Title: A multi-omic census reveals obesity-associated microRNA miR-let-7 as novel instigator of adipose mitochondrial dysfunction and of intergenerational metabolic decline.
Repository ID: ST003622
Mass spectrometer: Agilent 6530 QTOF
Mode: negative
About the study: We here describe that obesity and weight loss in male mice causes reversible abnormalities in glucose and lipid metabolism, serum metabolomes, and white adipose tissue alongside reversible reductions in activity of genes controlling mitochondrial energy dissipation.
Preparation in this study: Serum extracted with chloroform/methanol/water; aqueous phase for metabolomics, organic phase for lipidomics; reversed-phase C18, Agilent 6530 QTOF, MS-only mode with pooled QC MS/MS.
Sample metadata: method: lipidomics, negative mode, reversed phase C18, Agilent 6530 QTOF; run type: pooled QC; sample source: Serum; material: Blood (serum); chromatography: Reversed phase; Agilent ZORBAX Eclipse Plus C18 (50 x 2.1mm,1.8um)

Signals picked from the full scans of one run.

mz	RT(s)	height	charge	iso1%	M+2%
285.182	467	1.1e3	-	-	-
219.003	467	8.8e2	-	-	-
701.018	467	8.4e2	-	-	-
449.000	467	1.1e3	-	-	-
341.113	467	1.0e3	-	-	-
690.599	468	1.4e3	-	-	-
715.624	468	1.6e3	-	-	-
197.052	468	1.1e3	-	-	-
698.629	468	9.9e2	-	-	-
337.232	468	9.3e2	-	-	-
742.654	468	9.0e2	1	44	-
283.030	468	1.3e3	-	-	-
279.233	469	1.3e3	-	-	-
138.021	469	1.0e3	-	-	-
986.759	469	1.5e3	1	66	38
305.215	469	1.3e3	-	-	-
280.977	469	8.3e2	-	-	-
1010.756	469	1.4e3	1	76	-
808.622	469	1.1e3	1	54	-
353.205	469	8.7e2	-	-	-
121.032	469	8.4e2	-	-	-
265.147	472	1.7e3	1	25	-
130.944	472	8.5e2	-	-	-
738.659	472	1.3e3	1	46	-
291.199	472	1.1e3	-	-	-
465.302	472	8.4e2	-	-	-
219.006	474	1.0e3	-	-	-
737.644	475	1.3e3	-	-	-
101.002	478	9.3e2	-	-	-
321.004	481	1.1e3	-	-	-
722.663	483	1.3e3	1	58	-
403.002	483	9.5e2	-	-	-
530.999	483	9.0e2	-	-	-
155.002	483	1.2e3	-	-	-
421.156	483	1.0e3	-	-	-
422.138	483	1.0e3	-	-	-
160.976	483	9.2e2	-	-	-
736.622	484	1.4e3	1	63	-
305.211	484	9.3e2	-	-	-
277.184	484	9.0e2	-	-	-
341.109	484	8.9e2	-	-	-
335.029	484	8.7e2	-	-	-
293.177	484	1.7e3	-	-	-
538.999	484	1.3e3	-	-	-
59.098	484	1.1e3	-	-	-
444.983	484	8.4e2	-	-	-
684.607	485	1.9e3	-	-	-
101.000	485	1.1e3	-	-	-
448.994	485	8.8e2	-	-	-
685.606	486	1.5e3	1	56	-
280.978	486	9.5e2	-	-	-
220.998	487	9.8e2	-	-	-
321.001	487	9.1e2	-	-	-
400.146	487	1.2e3	-	-	-
712.641	487	1.2e3	-	-	-
730.636	487	1.3e3	-	-	-
664.623	488	1.2e3	1	51	-
253.032	488	9.3e2	-	-	-
669.009	488	8.2e2	-	-	-
826.622	488	1.4e3	1	57	32
983.006	488	8.7e2	-	-	-
698.624	488	1.2e3	-	-	-
1034.330	488	1.1e3	-	-	-
711.630	488	8.8e2	-	-	-
113.072	489	1.5e3	-	-	-
756.663	489	1.1e3	-	-	-
470.032	489	9.5e2	-	-	-
448.999	489	9.1e2	-	-	-
762.622	489	9.1e2	-	-	-
113.100	489	8.5e2	-	-	-
422.130	489	1.3e3	-	-	-
692.643	489	8.7e2	-	-	-
728.661	489	1.8e3	-	-	-
403.006	490	8.3e2	-	-	-
1012.773	491	1.8e3	1	76	-
217.123	491	1.4e3	-	-	-
300.010	491	1.3e3	-	-	-
305.215	491	1.3e3	-	-	-
489.280	491	8.9e2	-	-	-
358.994	491	8.4e2	-	-	-
306.027	491	1.8e3	-	-	-
724.646	491	1.5e3	1	48	-
695.000	491	8.2e2	-	-	-
698.614	491	1.7e3	1	33	-
537.016	491	1.4e3	-	-	-
988.773	493	1.9e3	1	71	-
101.001	493	1.1e3	-	-	-
321.006	493	8.6e2	-	-	-
283.033	494	1.3e3	-	-	-
101.934	494	1.4e3	-	-	-
223.141	495	1.2e3	-	-	-
362.984	495	8.9e2	-	-	-
707.633	495	9.0e2	-	-	-
179.057	496	9.1e2	-	-	-
335.035	496	8.5e2	-	-	-
269.086	496	8.9e2	-	-	-
353.202	496	9.8e2	-	-	-
160.975	496	9.4e2	-	-	-
256.234	496	9.4e2	-	-	-
446.203	498	1.3e3	-	-	-
